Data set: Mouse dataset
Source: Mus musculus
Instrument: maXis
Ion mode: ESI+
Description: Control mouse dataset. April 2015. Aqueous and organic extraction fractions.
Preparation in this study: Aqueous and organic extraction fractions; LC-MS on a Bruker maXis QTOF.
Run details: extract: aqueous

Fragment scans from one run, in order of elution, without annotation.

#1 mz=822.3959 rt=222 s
120.0791,5.3
143.0806,4.6
155.0831,9.4
157.0971,7.3
171.0760,7.7
177.1006,5.3
199.0786,5.2
205.0942,6.1
205.1184,5.8
215.1353,4.9
216.1401,5.3
228.1383,4.6
235.1054,4.9
242.1181,5.4
253.1182,12.6
272.1654,4.6
274.1536,5.1
302.1495,21.6
310.1383,6.2
329.1777,6.8
353.1759,5.0
380.1933,4.5
389.1804,10.1
398.2045,12.1
407.1913,100.0
408.1933,19.4
409.1970,8.4
416.2154,8.3
491.2367,6.4
494.2206,14.8
495.2268,8.5
699.3399,6.5
717.3504,9.2
718.3555,6.9
786.3764,5.3
822.3932,31.5

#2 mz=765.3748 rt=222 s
110.0714,16.0
143.0818,13.8
155.0801,36.6
171.0756,15.8
171.1102,17.0
177.1018,13.8
185.0926,19.2
187.1059,18.1
199.1072,16.7
215.1418,17.8
231.0996,15.5
240.1013,19.1
240.1353,14.7
254.1522,18.8
272.1564,19.3
302.1494,29.7
341.1774,15.2
344.1532,13.5
371.1681,14.6
376.1999,15.1
389.1814,15.1
398.1994,17.0
407.1914,100.0
408.1968,26.6
415.1867,15.8
457.1926,14.7
473.1632,13.6
494.2174,21.8
624.2916,15.5
642.3136,15.0
661.3413,15.5
746.3731,14.6
761.9237,14.3
763.4300,21.1
763.8685,17.2
765.3777,40.8

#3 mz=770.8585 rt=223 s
129.1011,20.9
136.0715,19.1
156.0725,18.7
157.1001,18.9
169.1313,18.4
185.1634,70.3
213.0875,20.4
213.1577,100.0
214.1619,27.9
215.1374,25.4
216.0972,27.4
228.1386,18.4
270.1836,18.7
272.1685,20.7
274.1037,19.3
284.1552,17.7
300.1556,28.6
326.2398,24.7
329.1545,17.7
351.1542,20.4
356.1407,19.1
368.1203,27.2
395.6747,22.3
401.1658,18.9
414.1831,18.0
440.2571,19.6
473.2219,19.3
525.1572,19.5
528.2048,26.9
528.2888,19.6
654.3018,18.0
664.7759,32.3
682.2655,18.0
735.3569,17.7
766.2998,20.5
768.8683,40.4

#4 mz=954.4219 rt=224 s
185.1298,31.9
195.1128,28.6
205.1176,50.2
216.0922,27.8
230.0808,51.3
244.0915,52.5
245.1056,26.8
302.1542,28.6
315.1259,40.8
346.1447,32.4
359.1176,58.2
372.1514,32.6
413.1283,47.7
415.2444,37.3
428.2107,28.6
430.1588,91.8
458.1930,34.4
460.1857,36.2
495.2528,30.9
496.2029,38.5
500.2699,30.3
561.1989,41.1
572.2014,48.5
589.2282,37.7
590.2473,32.6
632.2623,29.3
644.2303,29.3
660.2659,99.0
661.2661,47.9
674.2817,30.1
773.3434,63.3
774.3554,34.2
852.8983,27.5
951.4677,29.3
952.4587,39.6
954.4300,100.0

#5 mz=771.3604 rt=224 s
110.0715,27.8
129.1015,30.4
159.0885,18.5
168.0640,23.5
171.0746,30.6
182.0758,19.0
185.1635,89.9
197.1244,25.6
199.1093,28.2
201.1196,24.1
203.1017,19.2
213.1599,100.0
214.1617,19.2
226.1528,17.9
244.0973,20.7
253.0914,23.7
274.0970,18.3
327.2557,20.5
374.1313,18.7
383.2328,18.3
386.1934,20.0
398.2016,19.4
477.1912,20.0
508.1655,18.7
510.1894,20.9
528.2031,25.0
550.2680,23.5
556.2042,22.2
619.3370,19.2
635.2991,17.9
643.2243,19.2
675.3187,18.1
741.4014,19.2
768.3372,19.8
768.8726,27.2
771.3605,21.1

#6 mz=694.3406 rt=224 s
110.0727,45.1
129.1006,100.0
130.0537,45.9
136.0766,33.2
156.0760,75.3
159.0781,40.8
169.0972,45.1
171.0712,42.4
173.1253,54.4
175.1170,34.0
187.0683,35.5
199.0688,36.6
201.1240,47.2
203.1018,34.5
215.1392,35.0
216.0966,45.4
217.0811,33.7
227.0633,48.0
228.1397,43.5
231.0984,35.3
272.1705,50.1
277.1146,55.2
280.1288,47.2
298.1725,35.5
313.1512,36.6
315.1609,41.4
316.1118,69.2
341.1517,35.5
354.1756,38.5
387.1488,51.2
513.2516,35.0
542.2131,37.1
691.3694,35.0
691.4094,33.4
691.8985,45.9
694.3510,37.4

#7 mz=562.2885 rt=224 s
102.0563,28.5
110.0722,66.3
120.0800,62.7
129.0646,29.7
129.1009,100.0
136.0748,37.5
141.0616,28.8
141.1013,33.0
159.0900,86.3
169.0988,31.2
171.0741,54.8
173.0918,35.3
173.1272,41.1
174.0609,49.9
183.1503,37.1
189.0890,28.1
197.1283,28.5
200.0987,42.0
200.1421,41.6
201.1204,64.9
213.0865,35.1
215.1373,35.5
216.1041,33.3
226.1167,27.4
227.0998,36.4
228.1347,29.9
229.1576,34.4
240.1343,68.1
244.1081,28.1
258.1448,31.9
312.1641,28.1
342.2020,28.1
415.1470,29.7
461.2304,33.9
519.2475,30.3
562.2897,46.8

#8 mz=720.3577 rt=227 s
110.0693,24.7
130.1021,24.7
136.0733,24.3
147.0735,25.7
157.0966,30.5
166.0854,37.5
185.0901,25.5
187.1057,37.0
199.1434,23.2
201.1227,28.5
213.0886,24.7
226.1181,29.3
229.1210,44.1
231.1014,31.0
237.1216,23.4
238.1181,40.4
256.1286,42.5
282.1092,37.0
287.1318,28.7
300.1162,38.9
325.1497,26.4
325.1852,22.6
341.1812,23.6
353.1468,52.5
369.2100,23.2
371.1565,25.5
403.1952,25.9
421.2047,100.0
422.2069,28.7
423.2032,26.0
466.2341,30.3
536.2339,26.8
537.2617,35.3
555.2744,63.2
718.3697,28.0
720.3560,34.1

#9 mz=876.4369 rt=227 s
155.0819,7.9
258.1407,8.3
273.1187,11.7
276.1538,9.7
285.1595,7.6
300.1214,9.0
303.1200,9.6
315.1359,7.2
356.1520,8.0
372.1855,8.6
413.1787,16.2
413.2131,10.3
452.1913,9.6
459.2509,7.7
470.1982,15.4
472.2436,7.1
485.2615,8.2
486.2806,9.4
488.2102,15.1
503.2776,19.9
504.2900,8.8
538.2536,8.1
556.2780,7.1
573.2990,14.6
583.2766,7.6
601.2864,24.7
640.2949,8.5
658.3167,11.7
688.3563,10.3
745.3532,12.1
746.3423,10.0
858.4318,25.0
859.4337,8.0
872.4471,7.5
874.3769,7.3
876.4307,100.0

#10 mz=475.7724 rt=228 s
102.0562,35.8
110.0709,100.0
116.0686,37.5
120.0813,68.1
129.1003,59.1
130.1000,38.8
136.0741,62.5
137.0765,29.0
141.1024,27.7
143.1155,37.2
155.0846,30.0
158.0927,30.3
159.0896,29.1
169.1322,28.4
171.1118,35.1
183.1505,28.6
185.0939,45.1
187.1434,39.8
195.1093,99.1
197.1302,45.1
199.1780,49.0
201.1234,37.5
212.1030,33.2
213.1218,75.6
215.1385,40.9
217.1327,28.2
227.0971,36.7
227.1188,27.7
237.1362,29.1
240.1317,42.3
244.1285,49.8
294.1774,30.9
310.1737,32.6
321.1949,48.6
428.2147,42.5
431.2371,36.8

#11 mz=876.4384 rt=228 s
159.0862,10.0
183.1478,7.7
186.0870,10.6
219.1361,10.2
254.1508,9.8
258.1414,9.0
315.1622,9.5
354.1822,9.2
356.1920,7.2
374.1723,9.4
381.2056,7.3
387.1535,12.9
413.1789,6.6
413.2053,7.5
446.2599,7.3
452.1906,9.4
452.2230,6.7
470.2004,8.6
471.2037,10.5
482.2421,8.6
488.2027,7.0
500.2452,6.6
503.2822,9.7
530.2702,7.0
573.2944,8.5
574.3029,11.7
584.2916,10.4
601.2944,24.1
613.2834,7.1
688.3635,15.4
727.3323,9.6
745.3453,10.8
858.4297,18.3
859.4293,9.5
874.4414,6.7
876.4346,100.0

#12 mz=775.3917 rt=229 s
110.0725,41.0
132.1025,30.4
186.0884,32.0
189.0867,30.4
198.0874,33.8
215.1329,45.4
231.1156,36.6
240.1354,29.9
273.1155,47.2
279.1363,36.3
315.1606,32.7
330.1363,38.9
341.1841,35.3
369.1504,52.3
387.1583,48.5
398.1940,29.9
418.2072,33.8
472.2558,78.1
473.1876,37.4
473.2348,36.9
482.2272,36.3
485.2702,36.3
500.2446,39.2
503.2831,39.7
539.2513,41.5
540.2268,31.2
554.2374,41.7
572.2435,40.7
573.2722,35.3
590.2603,67.5
591.2682,34.3
626.2803,36.3
629.3354,33.5
757.3864,36.1
773.4302,30.7
775.3918,100.0

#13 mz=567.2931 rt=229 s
102.0541,27.8
110.0695,100.0
120.0786,30.8
129.1019,74.2
136.0755,64.0
141.0994,28.2
147.0781,26.0
156.0761,28.5
157.0974,23.4
159.0927,30.7
167.0805,25.0
169.0583,26.7
173.1275,56.0
182.0821,26.6
185.1285,25.0
186.0895,25.5
187.1419,30.5
195.0732,30.3
199.1773,26.6
201.1232,46.7
205.0932,29.2
216.1323,23.5
217.0832,29.1
226.1173,40.5
226.1564,26.4
227.1013,55.4
229.1180,26.6
240.1310,26.2
244.1290,26.2
258.1448,25.0
285.1565,26.4
341.1773,26.6
394.2071,23.9
402.2035,24.4
466.2374,24.6
545.2827,24.2

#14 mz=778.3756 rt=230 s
110.0704,29.8
129.1022,22.9
143.1194,28.3
156.0767,29.8
201.1232,23.2
212.1039,20.9
215.1370,23.7
216.0937,36.2
242.1117,23.0
256.1355,25.6
258.1111,22.4
258.1442,26.7
269.1704,26.6
284.1580,25.6
301.1427,21.4
315.1648,30.8
354.1810,20.8
369.1528,22.7
372.1873,21.1
398.1578,21.3
400.2060,21.7
416.1594,28.7
434.1712,28.0
455.1629,23.7
473.1863,22.2
482.2391,23.2
491.1996,22.5
500.2345,22.7
503.2856,24.3
572.2452,59.8
590.2541,22.1
760.3698,23.0
771.4323,24.8
775.3873,73.7
776.3765,28.2
778.3740,100.0

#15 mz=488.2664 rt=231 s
110.0706,94.2
116.0671,40.0
120.0818,58.8
129.1018,100.0
131.0822,30.1
132.1039,36.7
136.0741,56.0
141.1023,52.1
155.0839,39.4
159.1103,34.2
166.0883,37.5
169.0964,35.0
171.1142,36.7
173.1272,79.3
183.1132,56.5
183.1497,65.6
187.1080,30.9
197.1292,30.3
200.1385,47.5
201.1237,74.0
212.1051,33.0
215.1347,31.2
226.1156,30.5
227.1018,38.1
230.1006,30.1
235.1149,33.8
243.1347,49.6
244.1265,43.2
246.1869,34.6
255.1418,37.7
263.1356,30.7
315.1678,32.6
340.1452,30.3
370.2238,30.5
442.2237,30.3
467.2413,31.8

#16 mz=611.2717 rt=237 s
110.0729,31.8
120.0797,48.1
129.1013,100.0
136.0746,28.9
141.0997,26.3
155.0812,21.7
157.0964,21.0
159.1132,36.5
166.0874,18.9
169.0966,19.1
169.1300,22.5
172.0724,22.1
173.1243,32.8
184.0721,17.4
185.0876,17.2
187.1040,16.9
197.1297,16.7
199.1750,17.4
201.0828,16.8
201.1237,26.5
205.0997,16.8
217.1136,24.1
226.1172,24.9
227.1751,26.3
229.1206,24.1
242.1399,18.7
244.1297,16.5
244.1708,18.9
246.0734,17.8
259.1034,23.5
271.0543,26.4
397.1959,19.4
401.1429,22.1
450.2012,18.6
584.2463,17.8
611.2783,39.0

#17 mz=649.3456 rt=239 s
110.0716,60.4
120.0796,100.0
129.1028,39.1
136.0745,39.1
141.1023,38.9
143.1163,37.3
155.0820,56.2
169.1298,53.6
171.1117,68.0
173.0902,39.6
183.1149,33.6
185.0936,55.9
187.1022,55.7
189.1217,46.4
197.1299,52.5
201.0884,35.7
201.1246,39.6
213.0821,34.3
215.1377,43.2
217.0813,34.5
226.1157,81.6
233.1636,92.3
241.0837,33.2
243.1349,40.9
244.1278,56.3
261.1608,85.7
262.1677,78.2
270.1053,35.0
271.0582,56.8
300.1534,59.3
314.1716,45.0
318.1233,38.0
340.1753,34.8
390.1993,76.8
461.2365,47.5
602.3306,36.1

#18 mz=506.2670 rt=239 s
110.0710,41.8
120.0799,51.9
127.0834,22.5
129.1017,77.9
130.0871,18.2
136.0752,28.7
141.1036,17.9
143.1156,22.9
155.0812,23.2
155.1131,21.7
159.0920,18.5
166.0873,19.3
169.1312,20.4
173.1220,30.2
181.0567,19.0
183.0790,18.1
187.1069,18.6
187.1426,40.3
195.1118,21.5
199.1051,24.1
201.1217,24.1
211.1429,21.8
213.0864,20.7
215.1332,29.4
227.1005,20.0
237.1311,18.2
243.1322,24.7
254.1487,21.7
255.0636,100.0
256.0673,34.5
266.1420,20.3
271.0611,27.0
272.1646,28.0
283.1397,20.7
356.1443,19.0
425.2482,19.6

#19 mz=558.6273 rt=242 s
102.0547,34.3
110.0721,52.8
112.0886,38.1
115.0851,58.8
120.0801,85.8
129.1017,58.8
147.0757,48.3
159.0897,43.8
167.1158,49.8
173.1281,63.8
181.0588,52.6
183.1114,61.2
183.1468,69.8
185.0970,52.0
197.1273,33.8
199.1061,47.4
201.1182,79.7
212.1408,33.8
215.1389,40.5
217.0810,82.1
217.1322,59.7
226.1202,100.0
229.1156,30.0
229.1531,35.6
231.0983,30.2
235.1102,39.9
237.1341,70.5
240.1368,42.0
254.1608,78.5
262.1021,37.7
273.1552,31.2
299.1738,32.5
324.1497,39.0
366.1292,38.1
395.2210,29.7
447.2197,46.3

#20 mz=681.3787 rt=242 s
110.0696,38.7
120.0817,47.9
129.1015,90.3
136.0727,98.5
147.0781,34.1
169.0938,43.1
171.1121,38.7
173.0894,35.3
185.0889,56.9
187.0741,35.3
187.1044,35.3
214.1166,42.6
215.1353,37.2
216.1405,37.0
223.1075,48.7
226.1161,59.6
226.1534,43.8
240.1348,36.7
279.1323,60.1
302.0973,35.5
320.1578,66.4
321.1634,34.3
358.2130,35.8
358.7184,42.6
372.2124,43.1
386.2111,81.5
386.7125,64.0
425.7238,35.0
434.7353,100.0
435.2339,55.0
483.2592,55.5
483.7599,34.1
531.7945,41.1
575.2857,35.5
622.0239,78.8
674.3668,61.1

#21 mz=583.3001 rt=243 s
110.0698,53.4
120.0805,37.9
127.0861,30.9
129.0664,37.3
129.1026,98.2
130.0513,41.8
136.0738,66.5
143.1171,56.6
155.0795,100.0
157.1022,35.3
166.0853,40.5
169.1306,32.9
173.0910,30.7
173.1281,84.5
183.1110,40.3
183.1452,32.5
187.1093,51.6
189.0858,31.4
189.1189,61.0
201.1241,63.6
212.1012,44.4
213.0844,46.0
217.0851,31.6
238.1184,34.0
240.1337,32.3
251.1096,32.3
255.1455,31.4
269.1232,30.7
286.1032,36.4
352.1751,35.1
353.1591,31.6
354.2043,35.9
430.2326,32.3
453.2418,42.9
510.2616,43.8
567.2894,35.1

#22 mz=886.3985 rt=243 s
110.0708,10.9
129.1019,16.2
136.0739,13.9
156.0749,47.3
169.0976,11.0
201.1220,10.1
204.1066,13.8
211.1441,13.0
212.1501,10.1
215.1026,10.1
215.1370,14.6
246.0807,10.4
255.0661,24.3
263.1330,12.2
269.1576,29.2
298.1361,11.2
370.2053,26.5
401.2444,10.6
418.1259,24.6
427.1791,10.6
441.1858,10.5
517.2032,15.4
552.2239,12.4
578.2759,16.0
587.3163,10.4
600.2230,18.1
618.2370,14.5
643.9991,19.3
659.3289,10.2
720.3546,11.1
742.3089,18.3
825.8510,10.9
883.3940,14.1
883.4468,12.8
884.4511,11.2
886.3947,100.0

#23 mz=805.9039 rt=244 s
104.0549,19.4
129.1013,57.1
157.0953,16.0
161.0689,17.5
173.1349,23.5
181.0981,20.0
187.1437,45.1
199.1066,16.6
201.1219,35.9
204.1331,24.4
213.1165,20.5
216.0977,21.4
240.1359,27.8
244.1239,24.4
245.1271,16.6
253.1368,18.8
255.0667,47.2
286.1335,19.3
289.0856,17.8
313.1545,16.6
344.1867,24.7
361.1044,16.6
406.1925,16.0
456.1941,18.1
468.2383,20.0
557.7551,17.9
563.3009,17.0
583.2962,23.0
665.3290,16.1
679.3053,16.3
699.3450,23.8
741.3671,18.1
802.3882,17.2
803.3945,16.7
804.3840,16.1
805.9070,100.0

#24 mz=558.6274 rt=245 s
101.0705,45.3
110.0709,54.9
120.0820,67.1
129.1018,83.4
147.1092,39.1
156.0755,40.5
159.0696,40.0
159.1136,40.8
167.0793,38.4
171.1164,38.1
173.1264,62.8
181.0600,41.5
185.0993,60.0
187.1074,52.1
194.1278,36.5
195.1116,36.7
199.0665,34.5
201.0904,38.1
201.1217,65.0
212.1361,46.8
217.0813,97.6
217.1327,100.0
226.1164,63.8
226.1563,33.6
237.1324,48.0
245.0749,41.0
245.1285,33.8
247.1240,35.7
254.1606,72.4
255.0630,51.3
255.1629,50.1
268.1341,36.7
297.1534,34.3
315.1679,66.4
341.1857,36.2
498.2813,45.8

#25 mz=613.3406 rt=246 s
118.0870,41.3
120.0806,26.5
129.1016,70.7
130.0619,31.6
130.1007,22.1
141.1019,25.8
155.0778,45.6
156.0771,23.5
183.0784,21.1
183.1090,23.9
183.1480,32.2
189.1223,86.9
197.1274,25.9
199.1086,38.1
199.1781,24.2
200.1041,22.3
200.1372,44.2
201.1235,27.4
212.1027,54.7
213.1190,21.7
243.1332,29.4
255.0611,25.2
259.1053,22.2
280.1668,25.8
298.1475,21.3
299.1681,43.7
326.1804,22.8
327.1331,24.0
371.2226,33.7
384.2243,26.6
442.3110,33.7
470.2986,63.8
492.2894,29.3
568.2973,30.3
585.3245,100.0
586.3253,37.2

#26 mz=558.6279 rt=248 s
101.0725,42.2
104.0524,40.3
110.0711,39.8
112.0867,29.5
113.0725,35.3
115.0858,36.1
120.0793,80.6
129.1006,72.4
130.0514,33.5
136.0753,35.6
171.1111,37.5
173.0903,31.6
173.1289,48.7
183.1472,68.1
185.1003,41.4
187.1086,58.0
197.1237,44.7
201.1223,50.2
212.1378,31.1
217.0817,100.0
217.1299,29.7
225.1270,28.4
226.1181,65.6
227.1094,32.6
228.1328,31.2
229.1537,41.4
237.1331,60.2
245.0748,53.2
254.1579,70.0
297.1527,36.0
341.1801,35.1
362.1712,29.5
436.2970,63.0
447.2241,33.7
479.2700,30.7
497.2794,33.0

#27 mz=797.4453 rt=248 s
129.1024,14.8
136.0805,10.6
147.0745,16.8
166.0857,10.4
183.1144,11.0
201.1219,12.9
212.1002,40.4
214.1199,38.5
216.0976,11.1
228.1325,11.8
243.1389,15.1
255.0616,15.1
260.1586,18.1
262.1127,10.3
285.0854,10.4
286.1390,10.6
325.1878,36.4
327.2000,11.5
329.1681,13.4
341.2045,10.3
356.1869,12.2
454.2235,15.0
470.2625,12.7
471.2561,100.0
472.2539,53.9
521.2661,11.5
538.2961,11.4
547.2880,11.3
584.3414,16.9
609.2599,10.8
623.3831,10.7
652.3610,13.7
657.3447,31.2
689.3177,12.3
791.3987,12.3
797.4511,34.3

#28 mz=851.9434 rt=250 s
129.1033,6.4
136.0737,6.5
159.1101,4.4
182.0780,10.8
187.1053,16.7
209.0918,6.0
261.1242,4.0
277.1135,4.2
279.1326,100.0
280.1370,20.3
281.1402,6.4
286.1724,11.8
326.1804,4.4
390.1647,4.8
408.1778,8.6
409.1811,4.2
410.2357,4.4
464.1959,4.4
506.2783,4.9
549.2933,4.4
649.3522,4.9
724.3423,4.5
724.8420,5.1
850.4129,4.8
851.9395,5.8

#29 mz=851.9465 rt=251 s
159.1113,7.8
182.0804,10.5
187.1073,22.9
209.0904,8.5
279.1331,100.0
280.1361,16.2
286.1766,7.5
390.1624,8.9
408.1721,9.3
410.2370,4.2
540.2854,4.8
549.2960,4.3
709.3632,5.0
709.8656,4.6

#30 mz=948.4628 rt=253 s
129.1010,21.8
133.0614,12.5
136.0569,14.2
138.0542,14.9
143.1161,20.3
187.0674,16.0
209.0570,14.3
216.0905,14.6
227.0622,23.1
228.0723,12.2
229.1204,12.2
229.1483,15.4
245.0739,33.3
255.0680,14.9
258.1071,23.7
286.1039,19.8
288.1202,27.2
289.1175,24.5
301.1487,21.3
314.1311,12.5
316.1133,100.0
317.1141,16.4
354.1779,16.1
369.1345,15.4
380.1881,15.3
387.1494,72.7
388.1544,16.7
460.2491,14.0
486.2274,22.7
698.8392,15.3
735.2755,14.5
761.3746,12.3
800.4949,12.3
814.3819,12.7
946.4595,25.6
948.4703,15.4

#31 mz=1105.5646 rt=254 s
138.0576,12.1
303.1293,11.1
343.1993,12.9
371.1895,10.7
383.2006,17.6
390.1711,11.8
436.2172,13.0
444.2419,20.9
454.2290,40.3
454.2923,11.2
455.2375,11.7
472.2388,39.7
473.2409,13.1
521.2539,24.2
550.3115,10.9
557.3238,21.8
567.3067,21.6
569.2752,10.4
585.3154,32.6
586.3096,11.2
596.3309,10.4
598.3447,10.6
616.3306,19.6
624.3350,14.9
634.3355,19.4
635.3350,12.2
636.3191,10.8
643.3457,11.5
687.3409,10.5
706.3702,11.1
800.4129,13.2
807.4282,11.5
887.4486,18.2
1087.5284,17.1
1103.5463,12.8
1105.5731,100.0

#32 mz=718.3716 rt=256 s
110.0697,18.0
120.0817,25.4
129.0646,21.0
129.1020,100.0
130.0482,17.9
136.0739,19.0
139.0851,21.0
147.0785,18.6
147.1100,22.5
155.0789,14.9
157.0930,20.6
171.1122,23.8
175.1176,16.6
185.0899,34.0
187.1441,14.7
197.1281,15.0
213.0872,18.0
215.1349,19.2
216.1291,19.6
226.1160,43.8
227.1015,17.9
229.1513,18.9
235.1132,19.7
240.1363,22.9
244.1267,31.4
272.1603,25.3
295.1398,17.3
307.1401,19.0
328.1888,30.1
337.1550,20.1
355.1631,19.2
388.2935,18.3
449.2347,14.4
500.2779,14.4
600.8358,18.5
718.3648,18.7

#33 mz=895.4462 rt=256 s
145.0629,25.8
169.1007,24.9
189.1234,26.8
199.0746,25.8
218.1089,26.1
244.1228,27.5
266.1360,25.8
284.1156,29.9
299.1428,28.0
304.1513,25.6
306.1573,25.6
341.1848,25.8
430.2302,24.9
444.1802,28.7
472.2408,25.4
487.2194,26.5
493.2006,36.0
542.2540,27.7
576.2372,53.3
594.2552,25.1
595.2533,35.5
648.2893,26.8
656.3372,26.1
671.3053,43.6
679.3377,34.1
689.3160,57.6
695.3773,26.8
698.3263,25.4
707.3377,66.4
760.3541,40.3
761.3418,34.4
778.3628,48.3
779.3662,39.1
877.4203,33.4
893.4591,35.8
895.4426,100.0

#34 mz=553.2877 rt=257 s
110.0720,100.0
120.0818,54.2
129.1030,76.3
130.0531,60.2
136.0754,51.5
147.0718,36.2
147.1104,34.3
156.0763,29.4
159.0931,49.1
166.0816,30.5
169.1320,27.1
173.0932,39.6
173.1287,39.2
175.1205,35.6
183.1514,32.8
186.1214,28.2
187.0689,29.7
195.0824,42.4
195.1097,39.8
199.1042,37.1
201.1264,29.2
215.1371,64.8
216.0970,48.3
217.1344,30.9
219.1312,36.9
242.1523,26.9
258.1097,30.1
267.1088,29.4
283.1410,29.7
286.1437,30.5
331.1660,29.4
391.1999,28.0
411.2091,40.9
469.2543,31.8
512.1763,32.0
513.2703,35.2

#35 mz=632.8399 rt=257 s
101.0721,69.3
110.0709,56.7
129.1006,100.0
130.0984,34.6
136.0754,48.8
143.1160,74.0
147.0726,42.8
155.0803,38.1
169.0945,43.0
169.1325,34.6
173.1261,56.2
175.1185,34.6
185.0888,39.9
185.1646,53.3
197.1292,71.1
199.0709,37.8
200.1371,34.9
201.1224,86.1
213.0872,38.8
214.1520,42.0
215.1402,48.6
223.1508,39.1
226.1156,36.7
229.1515,35.4
233.1473,98.4
242.1496,43.8
243.1398,35.7
255.1487,37.0
263.1296,37.0
272.1720,35.4
285.1514,33.9
381.2201,34.6
468.2625,37.3
502.2193,33.3
514.2291,33.3
615.3173,51.2

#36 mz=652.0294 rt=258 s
101.0728,40.6
110.0713,66.3
120.0809,78.8
129.1032,100.0
136.0742,74.5
143.1150,40.3
159.1082,62.3
169.1317,42.1
173.1299,35.7
181.0964,41.3
187.1441,35.2
200.1394,34.2
201.1214,63.3
212.1008,39.8
215.1370,45.9
217.1314,42.6
226.1544,43.6
227.1016,48.5
229.1460,33.9
278.1186,36.7
278.1508,69.1
285.1569,41.3
291.1457,35.0
315.1664,35.4
327.1252,67.6
328.1317,38.3
329.1840,58.4
329.6813,39.0
336.1838,40.0
369.7022,37.0
403.1606,34.2
412.2233,50.0
478.2693,37.7
562.3055,35.7
575.8257,46.2
576.3309,39.8

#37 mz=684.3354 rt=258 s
110.0703,100.0
120.0811,40.7
129.1027,84.4
136.0763,36.9
147.0770,27.8
155.0823,33.5
159.0755,50.2
167.0789,28.1
169.1336,27.4
171.1509,77.6
183.1478,29.6
187.1054,30.8
199.1406,43.9
201.0860,54.1
201.1233,61.3
211.1403,31.9
212.1464,31.9
215.1387,33.7
216.0960,27.4
226.1176,46.1
226.1571,28.1
229.1161,27.6
234.1071,32.6
235.1076,34.2
257.1269,28.3
258.1393,48.0
284.1258,30.3
330.1582,30.3
372.1507,32.8
388.1652,27.1
395.1904,27.4
413.2126,30.3
453.2813,32.1
561.1888,26.7
617.2786,26.5
622.0267,95.7

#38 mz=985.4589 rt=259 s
129.1006,12.2
136.0778,14.8
195.0804,12.6
228.1307,18.2
279.1319,13.8
286.1692,12.7
297.1532,13.6
299.1581,12.6
302.1497,21.3
332.1462,14.1
339.1614,13.1
361.2017,16.5
375.2056,17.2
383.2238,36.4
417.2270,14.8
440.2175,17.6
458.2303,16.1
478.2234,12.2
532.2577,14.0
543.3076,12.0
552.2457,19.7
553.2142,12.0
560.2398,12.4
570.2557,100.0
571.2494,25.0
572.2585,14.7
582.2770,11.9
649.3031,14.4
657.2863,14.8
690.2966,13.3
717.3461,26.3
718.3486,25.2
739.3584,18.2
786.3833,12.6
982.9810,12.2
985.4634,92.4

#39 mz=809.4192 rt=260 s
110.0709,37.8
129.1013,39.9
136.0722,42.5
156.0801,38.4
159.1097,34.3
172.1053,26.9
181.0967,27.9
183.1177,25.3
187.1066,90.8
201.1163,25.8
215.1406,100.0
235.1235,25.3
249.1574,33.8
284.1569,29.7
301.1479,31.7
319.1725,26.3
410.2428,29.7
418.1183,25.8
443.2524,25.6
501.2567,55.0
501.7664,46.8
505.7657,31.5
529.2260,29.2
561.2676,27.4
608.2584,29.2
627.3629,26.6
649.3442,32.2
649.3862,26.1
700.8584,30.2
707.3955,28.1
727.8874,25.6
769.4614,26.6
772.3447,26.3
807.4262,42.5
807.9017,46.8
809.4230,77.0

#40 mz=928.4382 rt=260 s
155.0810,44.8
171.0738,21.6
171.1104,36.2
187.1069,29.7
200.1412,24.4
202.0804,21.4
213.0879,24.1
215.1364,22.5
219.0746,25.3
226.1550,21.1
227.1018,25.3
228.1267,27.1
279.1284,35.3
282.1125,23.0
282.1393,24.6
301.1219,22.0
302.1479,29.9
341.1742,36.4
515.2660,24.4
529.2314,24.1
530.3079,24.6
544.2822,21.6
570.2531,100.0
571.2588,29.9
598.3137,22.7
614.3255,23.2
657.2751,28.1
773.8499,23.2
807.3881,23.2
884.4004,29.2
925.1791,23.4
925.4052,24.8
925.4705,21.6
926.4688,23.7
926.5482,26.4
928.4489,59.4
